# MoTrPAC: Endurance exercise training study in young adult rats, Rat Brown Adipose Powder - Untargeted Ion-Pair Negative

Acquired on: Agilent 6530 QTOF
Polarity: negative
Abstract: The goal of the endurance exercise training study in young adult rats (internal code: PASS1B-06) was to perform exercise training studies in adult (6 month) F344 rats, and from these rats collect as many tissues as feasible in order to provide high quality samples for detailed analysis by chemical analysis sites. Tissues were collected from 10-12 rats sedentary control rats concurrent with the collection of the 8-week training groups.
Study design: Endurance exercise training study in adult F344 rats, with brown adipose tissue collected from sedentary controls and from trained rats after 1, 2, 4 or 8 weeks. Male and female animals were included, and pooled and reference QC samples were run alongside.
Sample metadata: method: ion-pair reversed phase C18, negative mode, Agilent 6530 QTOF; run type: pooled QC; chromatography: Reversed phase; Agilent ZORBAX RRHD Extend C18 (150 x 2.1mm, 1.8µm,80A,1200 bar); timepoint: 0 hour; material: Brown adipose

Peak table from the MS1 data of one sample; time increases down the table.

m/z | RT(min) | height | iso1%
291.989 | 3.66 | 7.7e3 | -
425.063 | 3.66 | 4.9e3 | -
267.935 | 3.66 | 3.8e3 | -
347.946 | 3.66 | 3.0e3 | -
529.924 | 3.66 | 2.9e3 | -
492.943 | 3.66 | 2.4e3 | -
349.076 | 3.67 | 5.8e3 | -
443.036 | 3.67 | 4.9e3 | -
365.919 | 3.67 | 4.4e3 | -
535.155 | 3.67 | 3.4e3 | -
118.925 | 3.67 | 2.9e3 | -
445.032 | 3.67 | 2.7e3 | -
383.013 | 3.67 | 2.3e3 | -
440.028 | 3.67 | 2.3e3 | -
431.078 | 3.67 | 2.2e3 | -
436.109 | 3.71 | 4.1e3 | 35
244.014 | 3.71 | 2.4e3 | -
414.127 | 3.72 | 8.1e3 | 21
337.063 | 3.72 | 6.5e3 | -
371.001 | 3.72 | 5.0e3 | -
261.986 | 3.72 | 2.6e3 | -
168.028 | 3.74 | 4.3e3 | -
366.999 | 3.76 | 5.1e3 | 37
215.961 | 3.77 | 9.2e3 | 19
201.981 | 3.77 | 5.3e3 | 17
115.921 | 3.77 | 4.8e3 | -
227.961 | 3.77 | 4.1e3 | -
516.048 | 3.77 | 3.1e3 | -
478.099 | 3.77 | 3.0e3 | 28
100.933 | 3.77 | 2.4e3 | -
346.011 | 3.79 | 1.0e4 | 25
132.923 | 3.79 | 8.6e3 | -
678.063 | 3.79 | 2.7e3 | -
102.056 | 3.81 | 4.8e3 | -
349.019 | 3.82 | 1.1e4 | 17
515.046 | 3.84 | 4.9e3 | -
522.063 | 3.84 | 3.1e3 | -
500.081 | 3.84 | 2.9e3 | -
537.028 | 3.84 | 2.9e3 | -
700.046 | 3.84 | 2.7e3 | -
540.035 | 3.84 | 2.2e3 | -
353.028 | 3.86 | 6.0e3 | 19
359.046 | 3.86 | 2.8e3 | -
214.988 | 3.86 | 2.2e3 | -
326.018 | 3.87 | 3.4e3 | -
244.014 | 3.87 | 2.4e3 | -
436.108 | 3.89 | 4.1e3 | 23
124.007 | 3.89 | 2.3e3 | -
130.944 | 3.91 | 5.6e3 | -
117.929 | 3.91 | 4.8e3 | -
118.927 | 3.91 | 3.3e3 | -
385.009 | 3.91 | 2.4e3 | 38
467.037 | 3.91 | 2.2e3 | 38
425.063 | 3.92 | 5.0e3 | -
216.854 | 3.92 | 5.0e3 | -
443.035 | 3.92 | 4.2e3 | 25
349.077 | 3.92 | 3.8e3 | -
535.155 | 3.92 | 3.2e3 | 40
134.895 | 3.92 | 3.0e3 | -
114.934 | 3.92 | 2.5e3 | -
383.014 | 3.92 | 2.3e3 | -
482.982 | 3.94 | 2.6e3 | -
440.028 | 3.96 | 3.2e3 | -
334.977 | 3.99 | 2.4e3 | -
598.958 | 4.01 | 3.6e3 | -
611.924 | 4.01 | 2.5e3 | -
556.971 | 4.02 | 3.7e3 | -
605.910 | 4.02 | 2.4e3 | -
498.981 | 4.04 | 3.6e3 | -
412.933 | 4.04 | 2.6e3 | -
159.940 | 4.04 | 2.4e3 | -
449.914 | 4.04 | 2.3e3 | -
390.859 | 4.04 | 2.2e3 | -
381.009 | 4.06 | 5.5e3 | -
340.994 | 4.06 | 3.6e3 | -
440.967 | 4.06 | 2.5e3 | -
576.939 | 4.07 | 2.8e3 | -
494.938 | 4.07 | 2.3e3 | -
349.940 | 4.07 | 2.2e3 | -
456.995 | 4.09 | 3.6e3 | -
398.982 | 4.11 | 5.9e3 | -
463.012 | 4.11 | 3.3e3 | -
504.999 | 4.11 | 2.4e3 | -
400.979 | 4.12 | 2.7e3 | -
422.997 | 4.14 | 3.3e3 | -
244.014 | 4.14 | 2.7e3 | -
141.017 | 4.16 | 1.1e4 | -
574.947 | 4.17 | 3.3e3 | -
232.975 | 4.17 | 3.0e3 | -
353.963 | 4.17 | 2.7e3 | -
492.947 | 4.17 | 2.5e3 | -
529.925 | 4.19 | 4.3e3 | -
516.955 | 4.19 | 4.1e3 | -
510.934 | 4.19 | 2.6e3 | -
289.883 | 4.19 | 2.4e3 | -
449.917 | 4.19 | 2.3e3 | -
538.998 | 4.19 | 2.2e3 | -
392.965 | 4.21 | 5.9e3 | -
374.993 | 4.21 | 5.3e3 | -
267.935 | 4.21 | 5.2e3 | -
416.979 | 4.21 | 3.0e3 | -
455.995 | 4.21 | 2.8e3 | -
476.963 | 4.21 | 2.7e3 | -
251.974 | 4.21 | 2.3e3 | -
593.953 | 4.21 | 2.2e3 | -
474.968 | 4.22 | 4.7e3 | -
347.946 | 4.22 | 4.2e3 | -
394.961 | 4.22 | 2.8e3 | -
368.923 | 4.22 | 2.6e3 | -
299.006 | 4.24 | 8.9e3 | -
429.950 | 4.24 | 5.6e3 | -
434.951 | 4.24 | 3.7e3 | -
531.920 | 4.24 | 2.5e3 | -
318.975 | 4.24 | 2.4e3 | -
447.922 | 4.26 | 4.9e3 | -
232.869 | 4.26 | 4.1e3 | -
511.952 | 4.26 | 3.8e3 | -
431.942 | 4.26 | 2.2e3 | -
316.979 | 4.27 | 5.5e3 | -
480.985 | 4.27 | 4.8e3 | -
435.966 | 4.27 | 3.4e3 | -
955.970 | 4.29 | 8.2e3 | -
1122.958 | 4.29 | 4.9e3 | -
201.958 | 4.29 | 2.4e3 | -
199.851 | 4.31 | 2.6e3 | -
229.998 | 4.32 | 5.7e3 | 13
247.972 | 4.32 | 3.0e3 | -
282.085 | 4.32 | 2.7e3 | -
317.981 | 4.34 | 6.0e3 | -
320.987 | 4.36 | 7.3e3 | 25
436.052 | 4.36 | 6.3e3 | -
442.068 | 4.36 | 3.9e3 | -
458.035 | 4.36 | 3.3e3 | -
342.970 | 4.36 | 3.2e3 | -
244.963 | 4.36 | 2.8e3 | -
115.921 | 4.36 | 2.8e3 | -
318.984 | 4.36 | 2.4e3 | -
420.921 | 4.36 | 2.2e3 | -
303.015 | 4.37 | 6.3e3 | 18
309.031 | 4.37 | 3.7e3 | -
200.973 | 4.37 | 3.0e3 | -
324.998 | 4.37 | 2.3e3 | -
473.000 | 4.39 | 2.9e3 | -
386.987 | 4.41 | 3.0e3 | -
266.946 | 4.44 | 1.0e4 | -
335.049 | 4.44 | 7.6e3 | -
364.967 | 4.46 | 2.2e3 | -
165.005 | 4.47 | 1.2e4 | -
197.032 | 4.47 | 8.9e3 | -
342.983 | 4.47 | 3.6e3 | -
325.010 | 4.49 | 3.0e3 | -
166.012 | 4.49 | 2.6e3 | -
300.952 | 4.49 | 2.5e3 | -
282.941 | 4.49 | 2.3e3 | -
429.949 | 4.56 | 5.1e3 | -
365.135 | 4.56 | 4.7e3 | -
353.963 | 4.57 | 3.6e3 | -
434.951 | 4.57 | 2.5e3 | -
538.998 | 4.57 | 2.4e3 | -
368.923 | 4.57 | 2.4e3 | -
398.982 | 4.59 | 4.9e3 | -
435.966 | 4.59 | 3.5e3 | -
423.000 | 4.59 | 2.9e3 | -
611.925 | 4.59 | 2.8e3 | -
412.934 | 4.59 | 2.6e3 | -
234.866 | 4.59 | 2.3e3 | -
374.993 | 4.61 | 5.5e3 | -
511.953 | 4.61 | 3.6e3 | -
556.970 | 4.61 | 3.5e3 | -
456.996 | 4.61 | 3.0e3 | -
574.955 | 4.61 | 2.3e3 | -
381.009 | 4.62 | 5.7e3 | -
480.985 | 4.62 | 3.5e3 | -
605.911 | 4.62 | 2.6e3 | -
492.946 | 4.62 | 2.5e3 | -
574.946 | 4.64 | 2.7e3 | -
474.968 | 4.66 | 4.6e3 | -
476.964 | 4.66 | 2.5e3 | -
413.983 | 4.67 | 2.3e3 | -
216.854 | 4.69 | 4.6e3 | -
394.949 | 4.71 | 4.4e3 | -
486.066 | 4.71 | 3.7e3 | -
322.061 | 4.72 | 1.1e4 | 17
509.121 | 4.72 | 5.0e3 | 27
173.962 | 4.72 | 4.4e3 | -
280.013 | 4.72 | 3.6e3 | -
498.020 | 4.72 | 3.6e3 | -
337.927 | 4.72 | 3.5e3 | -
328.078 | 4.72 | 3.1e3 | -
614.180 | 4.72 | 3.0e3 | -
582.011 | 4.72 | 2.3e3 | -
377.937 | 4.72 | 2.2e3 | -
577.018 | 4.72 | 2.2e3 | 56
586.042 | 4.72 | 2.2e3 | -
351.133 | 4.74 | 1.1e4 | 23
442.084 | 4.74 | 1.1e4 | 41
337.026 | 4.74 | 1.0e4 | 34
427.119 | 4.74 | 7.9e3 | -
340.033 | 4.74 | 7.5e3 | 23
500.001 | 4.74 | 7.2e3 | -
445.091 | 4.74 | 5.7e3 | -
451.112 | 4.74 | 5.4e3 | -
504.040 | 4.74 | 4.5e3 | -
360.163 | 4.74 | 4.1e3 | -
372.992 | 4.74 | 3.8e3 | -
501.024 | 4.74 | 3.7e3 | 53
433.136 | 4.74 | 3.6e3 | -
173.103 | 4.74 | 3.6e3 | -
527.095 | 4.74 | 3.6e3 | -
303.989 | 4.74 | 3.2e3 | -
485.033 | 4.74 | 3.1e3 | -
532.176 | 4.74 | 2.9e3 | -
503.006 | 4.74 | 2.9e3 | -
609.098 | 4.74 | 2.8e3 | -
346.057 | 4.74 | 2.8e3 | -
482.993 | 4.74 | 2.6e3 | -
436.150 | 4.74 | 2.6e3 | -
454.999 | 4.74 | 2.6e3 | -
509.030 | 4.74 | 2.3e3 | -
591.124 | 4.74 | 2.2e3 | -
246.075 | 4.76 | 9.9e3 | 16
404.064 | 4.76 | 7.0e3 | 29
422.037 | 4.76 | 5.6e3 | -
419.029 | 4.76 | 5.2e3 | 33
124.008 | 4.76 | 3.9e3 | -
117.929 | 4.76 | 3.5e3 | -
580.025 | 4.76 | 2.9e3 | -
103.920 | 4.76 | 2.7e3 | -
447.087 | 4.76 | 2.5e3 | -
480.049 | 4.76 | 2.3e3 | -
529.090 | 4.76 | 2.3e3 | -
379.975 | 4.77 | 2.8e3 | -
512.983 | 4.77 | 2.4e3 | -
472.968 | 4.79 | 2.3e3 | -
159.940 | 4.82 | 2.9e3 | -
373.992 | 4.82 | 2.7e3 | -
476.957 | 4.82 | 2.3e3 | -
498.984 | 4.89 | 3.6e3 | -
141.017 | 4.92 | 9.6e3 | -
400.978 | 4.92 | 2.9e3 | -
516.958 | 4.92 | 2.9e3 | -
232.870 | 4.94 | 3.5e3 | -
492.944 | 4.94 | 2.8e3 | -
531.980 | 4.94 | 2.4e3 | -
576.939 | 4.94 | 2.3e3 | -
494.938 | 4.96 | 2.3e3 | -
392.965 | 4.97 | 5.6e3 | 23
199.851 | 4.99 | 2.9e3 | -
523.907 | 5.01 | 2.2e3 | -
975.206 | 5.02 | 7.4e3 | 30
236.972 | 5.02 | 6.7e3 | -
645.089 | 5.02 | 5.6e3 | 25
383.114 | 5.02 | 5.4e3 | -
997.188 | 5.02 | 4.4e3 | 34
410.938 | 5.02 | 4.0e3 | -
657.946 | 5.02 | 2.4e3 | -
286.060 | 5.02 | 2.3e3 | -
118.925 | 5.04 | 4.6e3 | -
289.883 | 5.04 | 2.9e3 | -
585.072 | 5.04 | 2.2e3 | -
569.103 | 5.06 | 1.2e4 | 21
316.979 | 5.06 | 4.9e3 | -
251.974 | 5.06 | 4.9e3 | -
660.053 | 5.06 | 4.4e3 | 24
627.018 | 5.06 | 4.0e3 | 25
603.041 | 5.06 | 3.6e3 | 28
525.900 | 5.06 | 2.4e3 | 52
434.951 | 5.07 | 3.2e3 | -
429.030 | 5.07 | 2.4e3 | -
349.939 | 5.09 | 2.7e3 | -
574.948 | 5.11 | 2.4e3 | -
516.955 | 5.14 | 3.7e3 | -
455.995 | 5.19 | 3.2e3 | -
531.920 | 5.19 | 2.6e3 | -
525.005 | 5.21 | 3.5e3 | -
517.142 | 5.21 | 2.8e3 | -
447.060 | 5.24 | 4.4e3 | 40
340.994 | 5.24 | 2.9e3 | -
274.105 | 5.25 | 3.5e3 | -
416.979 | 5.25 | 2.8e3 | -
573.968 | 5.25 | 2.2e3 | -
299.006 | 5.29 | 6.8e3 | -
483.890 | 5.29 | 2.2e3 | -
209.964 | 5.30 | 2.5e3 | -
579.970 | 5.32 | 3.0e3 | -
549.037 | 5.32 | 2.6e3 | -
467.035 | 5.34 | 1.2e4 | 16
544.979 | 5.34 | 8.9e3 | 30
891.113 | 5.34 | 7.0e3 | 31
415.979 | 5.34 | 3.5e3 | -
913.096 | 5.34 | 3.0e3 | -
593.946 | 5.34 | 2.3e3 | -
334.977 | 5.34 | 2.3e3 | -
515.973 | 5.34 | 2.2e3 | -
447.922 | 5.35 | 6.2e3 | 32
543.021 | 5.35 | 5.6e3 | 26
557.985 | 5.35 | 4.5e3 | -
560.993 | 5.35 | 3.0e3 | -
476.961 | 5.35 | 2.5e3 | -
365.919 | 5.37 | 9.9e3 | -
347.946 | 5.37 | 6.3e3 | -
529.925 | 5.37 | 4.8e3 | -
625.025 | 5.37 | 2.9e3 | -
368.924 | 5.37 | 2.6e3 | -
211.959 | 5.37 | 2.5e3 | -
566.960 | 5.37 | 2.2e3 | -
679.194 | 5.39 | 1.1e4 | 34
267.935 | 5.39 | 7.5e3 | -
367.916 | 5.39 | 4.4e3 | -
318.975 | 5.39 | 2.8e3 | -
779.120 | 5.40 | 3.3e3 | -
491.964 | 5.40 | 2.7e3 | -
415.063 | 5.42 | 6.5e3 | -
432.984 | 5.42 | 6.4e3 | -
445.991 | 5.42 | 3.7e3 | -
462.924 | 5.42 | 3.2e3 | -
449.917 | 5.42 | 2.7e3 | -
331.981 | 5.42 | 2.6e3 | -
472.978 | 5.42 | 2.4e3 | -
513.032 | 5.42 | 2.2e3 | -
189.957 | 5.44 | 6.0e3 | -
329.968 | 5.45 | 2.9e3 | -
485.889 | 5.45 | 2.2e3 | -
293.048 | 5.47 | 4.9e3 | -
250.973 | 5.47 | 4.6e3 | -
375.019 | 5.47 | 3.9e3 | -
414.978 | 5.47 | 2.6e3 | -
326.986 | 5.47 | 2.4e3 | -
345.960 | 5.47 | 2.4e3 | -
323.980 | 5.47 | 2.3e3 | -
241.012 | 5.49 | 8.2e3 | -
247.964 | 5.49 | 5.4e3 | -
195.051 | 5.49 | 2.8e3 | -
332.974 | 5.49 | 2.8e3 | -
445.911 | 5.49 | 2.6e3 | -
293.018 | 5.50 | 4.4e3 | -
232.995 | 5.50 | 2.6e3 | -
527.914 | 5.52 | 2.4e3 | -
423.927 | 5.52 | 2.3e3 | -
201.958 | 5.54 | 3.1e3 | -
841.247 | 5.55 | 5.7e3 | 34
586.935 | 5.55 | 2.7e3 | -
544.146 | 5.57 | 5.1e3 | 21
362.291 | 5.57 | 3.4e3 | -
549.972 | 5.57 | 3.2e3 | -
546.162 | 5.57 | 2.8e3 | -
599.994 | 5.59 | 1.1e4 | -
385.971 | 5.59 | 6.7e3 | -
371.007 | 5.59 | 6.4e3 | -
645.051 | 5.59 | 5.4e3 | -
467.974 | 5.59 | 5.1e3 | -
453.010 | 5.59 | 4.9e3 | -
437.045 | 5.59 | 4.3e3 | -
412.954 | 5.59 | 4.0e3 | -
621.976 | 5.59 | 3.9e3 | -
603.003 | 5.59 | 3.3e3 | -
651.068 | 5.59 | 3.2e3 | -
481.958 | 5.59 | 3.0e3 | -
461.987 | 5.59 | 2.9e3 | -
318.998 | 5.59 | 2.8e3 | -
470.982 | 5.59 | 2.6e3 | -
355.960 | 5.59 | 2.5e3 | -
414.036 | 5.59 | 2.5e3 | -
667.034 | 5.59 | 2.4e3 | -
445.991 | 5.60 | 1.1e4 | -
388.979 | 5.60 | 1.1e4 | 16
249.978 | 5.60 | 1.1e4 | -
431.028 | 5.60 | 8.5e3 | -
560.177 | 5.60 | 7.0e3 | 32
102.976 | 5.60 | 6.0e3 | -
386.978 | 5.60 | 5.7e3 | -
422.931 | 5.60 | 5.0e3 | -
558.163 | 5.60 | 5.0e3 | -
433.177 | 5.60 | 4.8e3 | -
403.981 | 5.60 | 4.5e3 | -
576.172 | 5.60 | 3.8e3 | -
391.167 | 5.60 | 3.4e3 | -
865.091 | 5.60 | 3.2e3 | -
543.961 | 5.60 | 3.0e3 | -
624.985 | 5.60 | 2.7e3 | -
503.941 | 5.60 | 2.3e3 | -
578.186 | 5.60 | 2.2e3 | -
214.989 | 5.62 | 3.7e3 | -
442.072 | 5.62 | 3.0e3 | -
465.064 | 5.62 | 2.7e3 | -
504.935 | 5.64 | 3.6e3 | -
232.976 | 5.65 | 6.1e3 | -
390.982 | 5.65 | 5.1e3 | -
146.046 | 5.65 | 3.7e3 | -
469.035 | 5.65 | 2.8e3 | -
363.920 | 5.65 | 2.7e3 | -
479.915 | 5.67 | 3.5e3 | -
363.973 | 5.69 | 9.6e3 | 19
402.946 | 5.69 | 6.0e3 | -
115.921 | 5.69 | 5.9e3 | -
317.968 | 5.69 | 4.4e3 | -
288.950 | 5.69 | 4.3e3 | -
345.962 | 5.69 | 3.0e3 | -
518.887 | 5.69 | 2.7e3 | -
377.989 | 5.69 | 2.6e3 | -
